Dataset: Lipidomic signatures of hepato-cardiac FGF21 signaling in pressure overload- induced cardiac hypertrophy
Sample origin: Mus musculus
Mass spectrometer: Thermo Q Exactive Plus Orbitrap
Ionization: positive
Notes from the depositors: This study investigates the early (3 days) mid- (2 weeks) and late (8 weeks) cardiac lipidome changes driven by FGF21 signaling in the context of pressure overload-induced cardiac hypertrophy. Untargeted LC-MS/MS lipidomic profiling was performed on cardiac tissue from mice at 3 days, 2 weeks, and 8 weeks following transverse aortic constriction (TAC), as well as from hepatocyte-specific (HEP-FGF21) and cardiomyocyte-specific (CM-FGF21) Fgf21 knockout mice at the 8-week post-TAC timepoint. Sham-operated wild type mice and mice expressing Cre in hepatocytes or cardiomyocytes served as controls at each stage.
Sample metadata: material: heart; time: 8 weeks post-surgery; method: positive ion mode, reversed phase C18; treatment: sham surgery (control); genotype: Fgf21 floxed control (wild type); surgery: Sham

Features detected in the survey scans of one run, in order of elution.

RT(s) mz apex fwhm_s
776 238.1995 4.0e5 8
778 230.1865 4.3e5 13
778 236.2122 4.2e5 26
784 543.3837 6.8e5 33
784 244.2020 6.6e5 309
784 178.0865 5.5e5 56
784 319.2494 5.1e5 168
784 262.2028 4.2e5 30
785 396.3323 6.9e5 114
785 482.4055 6.2e5 11
785 529.4149 5.5e5 13
787 256.1909 5.9e5 117
789 285.3345 9.5e5 73
791 307.2016 5.8e5 86
795 388.3938 6.3e5 13
797 162.1125 9.1e5 43
800 220.1528 6.7e5 309
800 213.1236 6.5e5 233
800 321.2537 6.1e5 43
800 268.2383 5.5e5 17
802 642.6305 8.6e5 35
802 275.1754 4.8e5 82
804 202.1804 6.4e5 124
804 238.1994 5.3e5 16
804 263.1947 5.0e5 39
806 245.1941 6.2e5 17
806 243.1858 5.5e5 165
808 338.3417 6.8e5 31
808 224.1870 5.7e5 152
810 307.2493 5.7e5 203
810 193.1613 5.3e5 13
811 238.1075 6.8e5 282
811 236.2121 5.8e5 22
811 173.1077 5.3e5 18
815 253.2104 6.6e5 158
815 293.2446 6.3e5 15
815 170.1371 5.9e5 57
815 178.0865 5.5e5 13
817 255.1816 5.9e5 33
817 160.0971 5.1e5 11
822 802.6700 6.1e5 7
824 197.2016 6.8e5 38
824 305.2450 5.7e5 16
824 157.0973 5.5e5 35
824 183.1574 5.5e5 36
828 722.5283 8.5e5 46
830 638.6092 9.4e5 50
830 664.6249 6.8e5 7
830 293.2448 6.1e5 16
830 335.2443 5.6e5 18
830 221.2015 5.3e5 18
832 313.2122 5.0e5 13
833 285.1809 7.2e5 89
833 233.1287 5.8e5 35
833 265.1660 5.1e5 26
835 666.6409 7.2e5 37
837 249.1792 6.7e5 297
837 272.2122 5.8e5 20
837 699.2565 5.7e5 25
837 242.1500 5.5e5 15
839 193.0974 6.1e5 18
839 256.1657 5.0e5 13
840 259.1654 5.7e5 40
844 160.0970 5.5e5 13
851 193.1612 6.5e5 11
851 297.2289 5.2e5 15
853 208.1528 7.2e5 274
853 280.2382 6.1e5 13
853 291.2372 5.7e5 26
855 283.2381 7.6e5 143
855 254.1499 7.1e5 36
855 304.2020 7.1e5 124
855 209.1844 7.0e5 72
855 284.2121 6.9e5 25
855 278.2418 6.3e5 14
855 159.1130 6.3e5 53
855 197.2015 6.2e5 22
855 257.1496 6.1e5 40
855 793.5726 5.9e5 18
855 183.1573 5.8e5 22
855 244.2020 5.7e5 45
857 228.1786 7.9e5 133
857 155.1545 6.7e5 89
857 238.1995 6.1e5 51
859 170.1371 6.6e5 14
860 185.2014 6.0e5 62
862 209.1762 7.2e5 78
864 255.1815 5.4e5 9
866 183.1213 7.0e5 375
866 178.0865 5.7e5 33
868 228.1345 9.1e5 58
868 252.1788 6.3e5 47
869 295.2491 5.9e5 11
873 152.1265 7.1e5 103
875 262.2028 8.2e5 94
875 283.2016 8.0e5 163
875 224.1869 7.0e5 43
877 178.1592 8.5e5 419
877 269.1761 8.4e5 114
877 162.0915 8.4e5 419
877 157.1700 7.7e5 85
877 282.2176 7.5e5 272
878 220.1528 8.4e5 100
878 924.6480 7.4e5 40
878 236.2122 6.9e5 63
878 163.0869 6.6e5 87
878 284.1970 6.1e5 13
880 321.2537 7.4e5 72
882 275.1755 5.8e5 9
884 262.1551 7.4e5 43
884 178.0865 6.2e5 18
884 185.2015 5.9e5 7
886 173.1077 8.3e5 85
889 208.1527 7.1e5 41
889 313.2121 6.6e5 9
891 396.3323 8.4e5 58
891 293.1972 8.2e5 238
891 245.1942 8.1e5 114
891 202.1804 7.4e5 22
891 233.1287 6.9e5 13
891 482.4055 6.0e5 22
891 242.1500 5.9e5 40
893 307.2129 7.3e5 87
893 236.1397 7.0e5 29
893 279.1816 7.0e5 36
893 228.1345 5.5e5 16
897 223.1555 5.9e5 20
902 331.2493 7.6e5 151
902 310.2125 5.4e5 11
907 238.1994 6.9e5 11
907 529.4148 6.4e5 33
909 317.2450 7.6e5 33
909 237.1236 7.5e5 351
909 183.1573 5.9e5 16
911 161.1156 8.6e5 227
911 236.2121 6.2e5 13
915 265.1659 6.9e5 13
916 268.2383 7.3e5 14
916 571.4148 7.2e5 14
918 213.1236 8.3e5 123
920 212.1476 8.4e5 172
920 280.2383 6.6e5 13
922 187.1232 8.1e5 38
922 154.1422 7.8e5 425
922 205.1614 6.5e5 16
924 285.3345 9.9e5 209
924 304.2020 8.4e5 50
924 157.0973 7.9e5 49
924 173.1077 7.4e5 21
925 307.2016 8.1e5 130
925 275.1867 7.9e5 153
925 208.1698 7.8e5 436
925 209.1762 7.6e5 20
925 183.1213 7.5e5 72
925 252.1788 7.1e5 36
927 261.2154 8.4e5 292
933 293.1971 8.8e5 38
933 307.2492 7.6e5 29
936 793.5725 8.7e5 18
936 924.6480 7.1e5 20
938 573.4411 9.6e5 287
938 340.3938 9.5e5 120
938 157.1700 8.2e5 37
938 243.1857 8.1e5 114
938 293.2453 6.3e5 21
940 283.2381 1.0e6 257
940 291.2372 9.9e5 27
940 281.2223 9.7e5 152
940 254.1499 9.5e5 141
940 266.1976 8.8e5 48
940 255.1815 8.8e5 53
940 275.1754 8.4e5 36
940 224.1869 8.3e5 23
940 305.2448 8.0e5 14
940 170.1371 7.7e5 37
940 216.1345 7.6e5 25
941 228.1344 7.0e5 14
945 197.2015 7.2e5 25
945 208.1527 6.9e5 11
952 173.1077 7.8e5 20
954 163.0868 1.0e6 55
954 396.3323 7.0e5 39
954 178.0865 6.8e5 20
954 223.1553 6.7e5 11
956 749.5463 9.3e5 357
956 291.2373 8.3e5 11
957 924.6482 7.3e5 25
957 155.1545 7.0e5 12
957 202.1803 6.5e5 19
965 256.1656 6.3e5 20
968 310.2240 7.1e5 32
968 284.2525 7.0e5 62
968 209.1762 6.9e5 39
968 214.1188 6.4e5 25
968 265.1659 6.2e5 20
968 272.1969 5.9e5 14
970 270.1965 6.6e5 14
970 313.2121 6.1e5 14
970 238.1994 6.0e5 13
972 661.4937 9.7e5 357
